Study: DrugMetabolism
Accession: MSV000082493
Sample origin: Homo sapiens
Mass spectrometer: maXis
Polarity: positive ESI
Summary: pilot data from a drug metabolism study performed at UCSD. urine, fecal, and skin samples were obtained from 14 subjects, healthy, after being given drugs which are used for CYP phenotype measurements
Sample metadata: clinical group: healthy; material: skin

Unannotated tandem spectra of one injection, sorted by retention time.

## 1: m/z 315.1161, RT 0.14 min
105.030|13 / 149.058|100 / 150.061|16 / 188.990|2 / 269.097|4 / 285.063|2

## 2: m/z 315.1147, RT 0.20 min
105.033|5 / 148.978|5 / 149.057|100 / 150.059|19 / 179.025|5 / 229.003|9 / 231.886|5 / 234.959|15 / 241.969|5 / 249.938|9 / 272.946|5 / 274.131|4 / 295.951|6 / 306.080|5

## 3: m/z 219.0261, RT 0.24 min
97.022|7 / 143.028|9 / 157.005|6 / 161.029|5 / 173.031|4 / 177.004|14 / 179.011|5 / 191.041|13 / 195.017|10 / 195.051|7 / 200.043|14 / 208.042|6 / 209.047|11 / 219.024|100

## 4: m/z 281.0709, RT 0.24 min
170.029|27 / 173.971|18 / 183.051|21 / 191.040|40 / 192.053|55 / 200.043|100 / 201.008|15 / 209.050|27 / 219.013|23 / 233.056|15 / 262.127|17 / 263.060|19 / 272.066|53 / 281.073|57

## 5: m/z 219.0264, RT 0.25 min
84.077|17 / 90.052|11 / 104.105|9 / 130.047|24 / 156.075|17 / 159.017|11 / 172.061|17 / 186.074|10 / 191.033|11 / 195.016|20 / 200.038|10 / 202.067|14 / 203.050|15 / 219.028|100

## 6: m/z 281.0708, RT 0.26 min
127.038|25 / 160.032|14 / 182.033|25 / 183.048|32 / 191.040|43 / 192.052|64 / 193.055|23 / 200.045|45 / 209.046|35 / 219.019|15 / 237.066|24 / 263.068|19 / 272.065|57 / 281.070|100

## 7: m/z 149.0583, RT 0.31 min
84.039|8 / 85.040|5 / 99.041|2 / 102.052|8 / 104.997|2 / 105.028|7 / 106.041|2 / 112.071|4 / 113.019|2 / 121.037|3 / 130.048|18 / 135.020|3 / 146.990|3 / 149.057|100

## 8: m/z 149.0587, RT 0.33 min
84.048|3 / 85.007|2 / 88.039|2 / 102.049|8 / 104.048|2 / 105.028|7 / 110.968|4 / 130.050|6 / 133.007|3 / 133.030|2 / 136.018|2 / 143.014|2 / 143.039|3 / 149.059|100

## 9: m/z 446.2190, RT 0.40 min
86.092|13 / 132.065|2 / 132.100|100 / 132.138|2 / 133.102|9 / 134.041|3 / 149.059|11 / 255.049|2 / 337.103|3

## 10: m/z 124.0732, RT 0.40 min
78.981|7 / 79.049|5 / 95.011|7 / 106.026|4 / 124.073|100

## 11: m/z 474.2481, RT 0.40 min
86.092|27 / 132.100|100 / 133.104|16 / 163.075|24 / 182.076|13 / 198.078|10 / 291.036|9 / 299.077|12 / 325.113|7 / 337.104|12 / 365.150|14 / 382.181|7 / 391.015|8 / 401.043|7

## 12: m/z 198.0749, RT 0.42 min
97.023|6 / 110.009|11 / 112.036|7 / 123.048|9 / 123.077|7 / 126.046|14 / 137.057|9 / 154.048|6 / 158.004|10 / 168.058|6 / 174.969|6 / 174.986|8 / 186.029|6 / 198.075|100

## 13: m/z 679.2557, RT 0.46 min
97.022|7 / 199.095|6 / 337.103|60 / 338.113|12 / 365.134|100 / 365.178|7 / 366.137|31 / 367.139|10 / 401.948|8 / 411.406|7 / 443.963|6 / 446.978|6 / 483.114|7 / 638.064|6

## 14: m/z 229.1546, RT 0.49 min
105.031|4 / 137.055|4 / 139.056|4 / 141.012|4 / 142.087|10 / 149.057|18 / 155.001|4 / 166.048|8 / 168.076|6 / 184.061|10 / 197.045|5 / 199.082|5 / 227.136|4 / 229.155|100

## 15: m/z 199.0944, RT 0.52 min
86.055|15 / 98.054|17 / 126.957|17 / 138.003|14 / 138.065|16 / 141.099|14 / 147.049|14 / 148.044|17 / 158.958|17 / 163.153|19 / 173.008|17 / 181.010|17 / 181.128|20 / 199.092|100

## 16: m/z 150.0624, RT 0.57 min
89.056|9 / 105.029|84 / 106.031|11 / 110.002|9 / 124.072|10 / 126.040|29 / 128.020|10 / 129.035|11 / 132.003|11 / 133.057|8 / 140.019|14 / 146.992|7 / 150.060|100

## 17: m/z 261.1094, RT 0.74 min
98.981|9 / 121.048|9 / 136.919|7 / 136.948|7 / 139.004|7 / 139.072|6 / 144.097|9 / 157.084|8 / 181.007|6 / 185.113|9 / 200.984|11 / 239.013|14 / 242.145|9 / 261.111|100

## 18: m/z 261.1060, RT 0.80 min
116.040|10 / 171.025|8 / 194.115|7 / 195.052|12 / 195.971|10 / 197.124|11 / 206.115|6 / 207.135|6 / 216.114|6 / 218.993|8 / 233.070|9 / 247.116|5 / 261.109|100

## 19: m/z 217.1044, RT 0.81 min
95.048|4 / 105.033|8 / 109.100|3 / 110.067|5 / 120.060|2 / 140.013|4 / 165.088|2 / 170.056|2 / 172.942|4 / 174.102|3 / 200.155|4 / 203.086|3 / 210.986|2 / 217.103|100

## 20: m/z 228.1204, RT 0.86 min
105.031|16 / 127.109|11 / 131.969|6 / 149.054|8 / 151.112|8 / 153.019|12 / 159.969|8 / 163.939|12 / 175.100|8 / 186.954|13 / 193.118|10 / 197.043|8 / 211.088|15 / 228.118|100

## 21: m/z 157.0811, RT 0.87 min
90.935|7 / 123.041|8 / 124.991|7 / 133.028|9 / 133.984|18 / 137.020|5 / 139.036|7 / 141.033|12 / 142.027|9 / 142.983|8 / 153.954|5 / 157.082|100

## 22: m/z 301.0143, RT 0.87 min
157.078|9 / 163.075|13 / 167.072|10 / 185.078|13 / 186.093|34 / 188.996|9 / 193.908|10 / 221.057|100 / 222.062|36 / 223.061|19 / 225.104|11 / 244.882|9 / 264.026|10 / 301.018|21

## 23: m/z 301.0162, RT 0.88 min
127.038|4 / 151.032|4 / 155.042|5 / 163.080|4 / 169.060|7 / 185.083|11 / 186.087|6 / 204.033|9 / 221.057|100 / 222.059|18 / 223.057|17 / 257.154|5 / 281.012|5 / 301.014|8

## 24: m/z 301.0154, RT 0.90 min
97.068|3 / 151.037|3 / 170.085|3 / 185.081|10 / 186.089|18 / 202.094|3 / 204.028|5 / 217.086|3 / 221.059|100 / 222.065|7 / 223.056|29 / 265.223|4 / 299.136|4 / 301.013|14

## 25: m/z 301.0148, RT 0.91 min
106.033|3 / 157.074|3 / 169.061|3 / 185.086|8 / 186.087|20 / 187.094|3 / 202.107|4 / 206.035|5 / 221.059|100 / 221.217|4 / 222.064|22 / 223.054|11 / 262.924|4 / 301.017|16

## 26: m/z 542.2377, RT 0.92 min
135.001|5 / 164.921|4 / 180.945|6 / 202.050|5 / 228.123|16 / 262.106|6 / 311.230|5 / 336.136|7 / 337.062|8 / 337.107|100 / 338.106|28 / 342.266|6 / 417.044|5 / 446.987|5

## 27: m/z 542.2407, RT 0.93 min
173.030|3 / 211.102|6 / 226.144|3 / 228.120|20 / 229.113|3 / 230.076|3 / 233.079|4 / 298.124|3 / 337.106|100 / 338.109|15 / 339.117|6 / 407.973|4 / 441.996|3 / 474.142|6

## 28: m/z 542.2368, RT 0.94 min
149.052|4 / 185.089|4 / 217.092|4 / 228.121|16 / 229.106|5 / 337.107|100 / 338.107|15 / 338.144|7 / 379.401|6 / 387.352|5 / 409.094|5 / 468.943|4 / 469.042|7 / 498.440|4

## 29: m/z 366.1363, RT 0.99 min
127.148|10 / 149.007|7 / 167.027|10 / 203.016|10 / 204.064|11 / 221.019|10 / 233.080|50 / 243.038|8 / 243.092|10 / 249.000|8 / 261.111|7 / 271.014|7 / 281.138|9 / 366.141|100

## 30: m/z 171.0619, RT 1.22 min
104.007|9 / 111.042|16 / 123.078|9 / 125.059|9 / 125.093|18 / 139.034|57 / 148.015|7 / 149.012|11 / 150.016|9 / 153.051|9 / 153.082|7 / 153.146|11 / 158.979|10 / 171.062|100

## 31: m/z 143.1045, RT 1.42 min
81.066|4 / 83.064|5 / 83.077|3 / 85.063|9 / 97.097|22 / 98.063|5 / 107.081|20 / 125.093|90 / 126.099|6 / 143.106|100

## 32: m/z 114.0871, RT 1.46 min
113.021|6 / 113.960|22 / 114.023|5 / 114.088|100

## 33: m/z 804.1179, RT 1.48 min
126.098|3 / 144.114|3 / 182.955|3 / 183.098|100 / 184.098|11 / 185.106|3 / 187.108|3 / 341.126|2 / 397.915|3 / 418.932|3 / 501.170|3 / 537.458|3 / 644.009|11 / 690.862|3

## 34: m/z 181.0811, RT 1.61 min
119.970|12 / 123.083|8 / 139.034|14 / 141.953|22 / 145.100|10 / 153.047|12 / 153.118|13 / 159.947|12 / 159.968|58 / 165.049|8 / 175.981|7 / 177.981|12 / 178.986|14 / 181.083|100

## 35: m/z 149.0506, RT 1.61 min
105.029|100 / 106.032|63 / 119.847|18 / 131.995|17 / 139.032|21 / 139.974|24 / 145.970|23 / 147.067|21

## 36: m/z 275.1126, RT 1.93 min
88.041|7 / 131.095|5 / 136.927|7 / 157.015|8 / 161.011|5 / 175.108|5 / 188.055|8 / 213.926|6 / 217.106|6 / 229.050|8 / 239.020|10 / 259.112|9 / 268.938|6 / 275.110|100

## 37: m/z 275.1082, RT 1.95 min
134.038|11 / 155.000|11 / 164.979|8 / 165.000|9 / 203.071|8 / 217.115|11 / 221.121|6 / 228.156|14 / 230.077|7 / 230.229|8 / 237.072|6 / 245.062|9 / 262.917|11 / 275.111|100

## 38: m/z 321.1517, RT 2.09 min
121.088|2 / 134.998|3 / 139.033|3 / 157.048|3 / 211.115|2 / 254.070|2 / 283.119|3 / 303.087|3 / 303.143|33 / 304.142|18 / 305.100|2 / 305.140|3 / 319.137|4 / 321.152|100

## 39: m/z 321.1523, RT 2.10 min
78.025|2 / 152.085|2 / 156.057|2 / 177.016|2 / 214.049|2 / 223.101|2 / 257.087|2 / 303.141|44 / 304.072|2 / 304.135|3 / 314.042|2 / 319.139|9 / 319.204|2 / 321.151|100

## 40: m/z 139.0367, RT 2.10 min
88.025|10 / 95.044|8 / 98.999|8 / 111.047|12 / 116.029|10 / 139.037|100

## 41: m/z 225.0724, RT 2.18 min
113.955|4 / 121.097|4 / 138.044|6 / 139.004|5 / 143.940|5 / 161.138|4 / 165.053|4 / 170.965|4 / 172.031|4 / 175.026|4 / 190.134|6 / 207.135|4 / 217.038|4 / 225.074|100

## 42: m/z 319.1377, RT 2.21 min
120.082|3 / 149.057|4 / 159.126|3 / 174.056|3 / 195.119|3 / 201.127|3 / 204.047|5 / 232.009|3 / 261.136|6 / 265.184|4 / 272.055|3 / 301.078|6 / 317.121|24 / 319.138|100

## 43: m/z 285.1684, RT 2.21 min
133.082|19 / 217.012|7 / 221.070|7 / 229.071|8 / 231.005|6 / 238.143|6 / 244.060|6 / 249.073|11 / 249.157|9 / 252.945|10 / 267.050|8 / 283.148|20 / 283.171|10 / 285.168|100

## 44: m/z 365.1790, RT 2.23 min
167.068|4 / 179.092|3 / 181.028|2 / 181.051|3 / 185.079|4 / 204.066|2 / 205.081|2 / 212.059|2 / 259.065|2 / 332.168|2 / 347.166|27 / 348.169|6 / 349.172|3 / 365.178|100

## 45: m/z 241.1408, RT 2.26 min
94.035|7 / 119.079|7 / 127.051|5 / 127.069|6 / 135.077|6 / 153.087|11 / 164.033|7 / 181.083|6 / 194.081|5 / 194.139|6 / 205.087|6 / 218.048|8 / 225.227|8 / 241.141|100

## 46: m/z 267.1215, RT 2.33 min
99.042|6 / 155.057|8 / 156.074|9 / 173.043|6 / 193.087|7 / 221.073|10 / 223.092|7 / 230.122|7 / 233.116|6 / 245.066|6 / 249.116|37 / 250.123|8 / 251.116|6 / 267.123|100

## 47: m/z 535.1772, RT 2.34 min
151.037|12 / 167.071|9 / 223.142|6 / 247.093|6 / 251.125|11 / 283.160|5 / 309.125|7 / 337.105|35 / 385.172|8 / 388.107|5 / 441.099|5 / 444.543|5 / 533.134|5 / 535.177|100

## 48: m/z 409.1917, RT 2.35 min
183.098|7 / 197.121|6 / 199.061|5 / 221.098|6 / 265.030|5 / 283.045|6 / 292.067|5 / 303.103|6 / 320.077|5 / 335.141|6 / 378.182|6 / 391.196|19 / 407.193|10 / 409.198|100

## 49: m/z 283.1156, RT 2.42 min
151.070|6 / 169.084|6 / 220.110|6 / 231.144|5 / 241.017|5 / 243.044|5 / 243.061|4 / 254.078|5 / 259.024|6 / 259.075|6 / 265.145|39 / 268.076|8 / 281.137|18 / 283.114|100

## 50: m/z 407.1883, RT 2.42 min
181.047|6 / 183.102|5 / 209.076|8 / 211.098|5 / 221.079|10 / 231.056|5 / 279.143|6 / 283.093|6 / 304.086|5 / 313.058|6 / 316.683|5 / 368.135|6 / 405.204|14 / 407.189|100

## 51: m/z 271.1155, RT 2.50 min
100.045|5 / 117.009|5 / 156.006|20 / 158.004|4 / 182.065|4 / 191.143|4 / 193.046|4 / 220.163|5 / 225.050|5 / 226.183|4 / 229.208|5 / 242.973|4 / 248.096|4 / 271.114|100

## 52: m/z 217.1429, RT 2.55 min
83.088|5 / 99.068|5 / 107.087|4 / 125.090|6 / 143.106|10 / 174.070|4 / 180.021|5 / 181.120|5 / 185.002|4 / 187.075|5 / 189.092|4 / 198.043|8 / 199.052|5 / 217.145|100

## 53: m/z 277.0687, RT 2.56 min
86.990|6 / 125.061|6 / 129.048|8 / 133.097|6 / 163.077|5 / 178.057|6 / 185.088|7 / 191.047|5 / 218.068|6 / 246.077|7 / 251.054|6 / 259.059|6 / 259.098|7 / 277.069|100

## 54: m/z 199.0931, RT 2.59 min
85.057|7 / 91.050|45 / 121.099|12 / 135.075|10 / 154.998|8 / 160.054|7 / 162.123|8 / 181.124|7 / 182.087|6 / 182.981|7 / 184.122|10 / 189.058|9 / 193.034|14 / 199.090|100

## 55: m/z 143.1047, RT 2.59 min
79.050|3 / 81.063|8 / 83.045|3 / 83.080|6 / 87.040|4 / 97.097|58 / 105.030|3 / 107.081|14 / 125.093|100 / 126.079|5 / 126.095|5 / 143.106|42

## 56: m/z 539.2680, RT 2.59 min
181.053|7 / 223.094|6 / 233.066|5 / 279.199|5 / 281.130|6 / 283.150|8 / 315.169|5 / 337.069|4 / 337.102|21 / 409.097|5 / 446.115|5 / 537.171|5 / 537.239|7 / 539.267|100

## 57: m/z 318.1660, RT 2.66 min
149.058|17 / 149.092|9 / 150.058|28 / 151.035|14 / 151.061|13 / 177.058|11 / 181.048|13 / 252.195|11 / 256.159|11 / 270.209|27 / 273.111|11 / 299.125|9 / 316.213|11 / 318.165|100

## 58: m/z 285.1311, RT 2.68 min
108.042|15 / 110.063|5 / 123.038|9 / 123.081|7 / 145.103|3 / 156.009|100 / 157.014|11 / 167.068|4 / 181.087|5 / 234.053|4 / 243.120|4 / 249.150|4 / 283.149|8 / 285.132|32

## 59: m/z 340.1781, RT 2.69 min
105.030|3 / 133.084|2 / 161.057|2 / 163.077|5 / 181.046|10 / 193.156|2 / 267.126|2 / 279.160|2 / 297.104|3 / 305.141|2 / 337.102|2 / 338.112|19 / 338.166|5 / 340.179|100

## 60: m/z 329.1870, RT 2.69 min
89.056|100 / 133.083|33 / 137.059|58 / 144.076|51 / 149.057|72 / 161.098|17 / 166.089|86 / 177.113|33 / 191.105|19 / 197.110|18 / 301.140|26 / 321.120|20 / 327.162|27 / 327.213|39

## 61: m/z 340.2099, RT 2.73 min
87.039|20 / 89.057|83 / 102.064|51 / 124.081|44 / 133.083|93 / 146.090|16 / 155.098|100 / 163.073|39 / 177.108|63 / 181.048|26 / 199.126|20 / 221.134|34 / 338.110|91 / 338.162|24

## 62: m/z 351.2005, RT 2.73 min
89.056|34 / 125.094|16 / 133.082|71 / 144.076|79 / 166.090|21 / 167.068|14 / 181.100|14 / 195.092|15 / 214.153|14 / 232.130|14 / 254.139|16 / 278.048|21 / 310.085|100 / 349.120|15

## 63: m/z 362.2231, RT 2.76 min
80.049|13 / 87.039|9 / 89.055|88 / 102.064|34 / 124.074|14 / 133.084|100 / 137.059|9 / 146.092|16 / 155.097|27 / 163.072|16 / 164.101|10 / 177.112|48 / 199.124|13 / 265.163|10

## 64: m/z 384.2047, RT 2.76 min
105.066|1 / 133.084|1 / 141.049|1 / 149.052|1 / 166.083|2 / 177.110|1 / 188.101|2 / 209.068|1 / 267.122|1 / 331.226|1 / 373.713|1 / 381.696|4 / 382.195|5 / 384.204|100

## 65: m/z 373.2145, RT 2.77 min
89.054|12 / 109.097|7 / 133.098|8 / 135.114|11 / 137.095|8 / 144.075|9 / 149.131|5 / 166.087|6 / 175.147|13 / 177.109|8 / 193.157|35 / 209.152|7 / 211.168|100 / 212.174|16

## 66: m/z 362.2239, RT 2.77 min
89.056|100 / 124.075|24 / 133.084|62 / 134.088|21 / 137.061|25 / 146.094|14 / 155.096|23 / 157.074|13 / 163.075|27 / 177.111|22 / 204.089|13 / 291.190|21 / 360.142|12 / 360.221|13

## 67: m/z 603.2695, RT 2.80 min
209.049|2 / 227.059|7 / 245.069|12 / 246.071|2 / 263.080|14 / 415.165|100 / 416.168|20 / 417.171|4 / 433.174|4

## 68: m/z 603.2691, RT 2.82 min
227.059|5 / 245.069|10 / 263.079|8 / 415.164|100 / 416.168|21 / 417.170|3 / 433.173|4

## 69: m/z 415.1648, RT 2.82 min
89.056|38 / 90.058|12 / 133.082|63 / 144.074|33 / 166.087|27 / 177.114|15 / 188.101|16 / 221.136|21 / 227.060|13 / 245.068|47 / 246.078|10 / 263.081|51 / 413.212|16 / 415.165|100

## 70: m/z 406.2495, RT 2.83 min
80.048|7 / 87.039|9 / 89.056|81 / 102.062|15 / 124.077|27 / 133.083|100 / 134.087|9 / 146.091|17 / 155.096|35 / 168.102|10 / 177.111|59 / 199.126|20 / 221.141|37 / 243.149|7

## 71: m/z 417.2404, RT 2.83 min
89.056|98 / 133.084|100 / 144.073|33 / 166.088|61 / 175.093|15 / 177.112|38 / 188.102|39 / 210.116|22 / 221.151|12 / 232.123|13 / 245.072|29 / 263.080|39 / 415.100|27 / 415.167|38

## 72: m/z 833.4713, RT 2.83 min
81.027|3 / 169.081|1 / 211.094|4 / 387.236|2 / 403.167|2 / 552.346|2 / 644.005|2 / 731.409|2 / 732.555|2 / 748.526|2 / 753.604|2 / 802.678|2 / 831.227|4 / 833.472|100

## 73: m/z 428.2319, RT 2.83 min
89.057|5 / 133.083|4 / 144.073|2 / 166.093|2 / 177.114|4 / 210.116|2 / 232.069|2 / 261.042|2 / 303.086|2 / 355.141|2 / 425.221|2 / 425.727|5 / 426.220|2 / 428.231|100

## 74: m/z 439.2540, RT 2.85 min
87.040|14 / 89.055|90 / 124.079|15 / 133.084|82 / 144.075|100 / 166.089|94 / 175.094|14 / 177.111|57 / 188.101|66 / 210.112|43 / 221.138|41 / 232.128|12 / 437.190|23 / 437.253|29

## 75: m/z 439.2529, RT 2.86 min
89.056|79 / 133.084|100 / 144.075|48 / 155.095|17 / 166.089|37 / 177.110|17 / 178.114|9 / 188.103|72 / 210.113|13 / 221.137|19 / 232.130|25 / 265.166|10 / 437.219|18 / 437.254|39

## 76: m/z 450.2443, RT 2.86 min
89.056|3 / 133.087|2 / 144.076|2 / 166.087|2 / 188.101|5 / 210.114|1 / 251.156|1 / 265.142|2 / 419.218|1 / 439.246|1 / 447.234|5 / 447.736|6 / 448.240|4 / 450.243|100

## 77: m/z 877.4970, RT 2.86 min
177.113|4 / 245.154|4 / 253.144|4 / 347.150|3 / 349.164|4 / 351.180|8 / 353.223|3 / 549.155|18 / 550.160|3 / 720.819|3 / 743.940|3 / 773.468|4 / 843.286|4 / 877.495|100

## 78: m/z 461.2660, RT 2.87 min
89.055|94 / 90.059|9 / 133.084|100 / 144.074|69 / 166.089|60 / 167.091|8 / 177.112|59 / 188.102|48 / 199.121|9 / 210.113|22 / 221.138|15 / 232.127|14 / 254.142|22 / 461.269|14

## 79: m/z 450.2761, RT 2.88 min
80.050|17 / 87.040|8 / 89.055|98 / 102.064|17 / 124.078|16 / 133.083|100 / 134.085|8 / 155.099|28 / 177.110|52 / 199.125|14 / 221.139|10 / 243.154|7 / 283.176|5 / 447.735|10

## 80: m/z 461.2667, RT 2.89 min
89.055|81 / 133.083|100 / 134.089|13 / 144.075|74 / 155.096|14 / 166.090|89 / 177.111|73 / 188.103|67 / 199.128|14 / 210.118|18 / 221.136|23 / 232.129|25 / 459.219|15 / 461.263|27

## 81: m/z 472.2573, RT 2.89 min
80.051|4 / 89.056|22 / 102.064|5 / 133.083|31 / 155.098|9 / 177.112|12 / 199.124|8 / 221.136|6 / 469.247|6 / 469.279|6 / 469.750|8 / 470.251|4 / 470.265|4 / 472.256|100

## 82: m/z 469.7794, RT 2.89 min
80.050|21 / 87.039|13 / 89.056|79 / 102.063|19 / 121.026|12 / 124.080|19 / 133.084|100 / 155.097|14 / 166.090|16 / 177.110|40 / 188.104|27 / 199.124|25 / 221.137|29 / 467.260|56

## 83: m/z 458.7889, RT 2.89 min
89.056|100 / 102.065|21 / 124.079|24 / 133.082|59 / 144.078|37 / 166.088|77 / 177.111|53 / 188.100|24 / 210.116|26 / 232.131|22 / 450.280|24 / 456.267|27 / 457.149|35 / 457.240|46

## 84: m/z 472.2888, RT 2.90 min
80.050|15 / 87.040|8 / 89.056|80 / 102.064|17 / 124.078|19 / 133.083|100 / 146.092|14 / 155.097|39 / 177.111|73 / 199.124|25 / 221.138|27 / 243.148|8 / 469.273|10 / 470.286|7

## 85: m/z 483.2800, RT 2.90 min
89.057|79 / 133.084|100 / 134.089|17 / 144.076|42 / 155.099|18 / 166.090|48 / 177.111|40 / 188.103|36 / 199.125|16 / 210.117|47 / 221.138|20 / 243.149|19 / 481.239|15 / 481.279|22

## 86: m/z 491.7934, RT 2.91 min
89.057|68 / 133.086|62 / 155.097|35 / 166.089|70 / 177.112|100 / 188.102|48 / 210.115|59 / 221.141|39 / 232.125|30 / 254.144|32 / 472.296|59 / 483.283|67 / 483.779|53 / 484.286|45

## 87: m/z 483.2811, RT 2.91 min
89.056|100 / 131.068|12 / 133.083|61 / 134.086|12 / 144.075|41 / 166.090|71 / 177.111|30 / 188.102|44 / 210.116|47 / 221.136|18 / 232.130|32 / 480.265|26 / 481.205|14 / 481.248|37

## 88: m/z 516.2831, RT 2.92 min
133.083|3 / 166.089|3 / 177.114|2 / 188.100|3 / 189.106|2 / 210.116|2 / 221.138|1 / 233.074|2 / 307.152|2 / 505.296|5 / 513.276|6 / 513.778|5 / 514.275|4 / 516.283|100

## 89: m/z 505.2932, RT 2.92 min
89.056|77 / 133.082|100 / 144.073|49 / 155.097|17 / 166.088|50 / 177.111|34 / 188.102|83 / 210.114|44 / 221.139|45 / 232.124|20 / 233.077|26 / 254.143|29 / 295.050|25 / 313.057|18

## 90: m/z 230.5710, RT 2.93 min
105.030|100 / 106.034|10 / 145.014|8 / 149.059|22 / 150.062|12 / 160.989|9 / 163.026|14 / 179.000|20 / 181.037|8 / 197.011|30 / 207.052|19 / 208.058|4 / 215.023|31 / 225.062|13

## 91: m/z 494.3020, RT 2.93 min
89.056|68 / 102.066|18 / 133.083|98 / 155.099|27 / 177.111|57 / 199.125|29 / 267.057|38 / 283.084|21 / 283.154|29 / 285.066|41 / 301.097|100 / 303.029|40 / 459.138|38 / 491.266|22
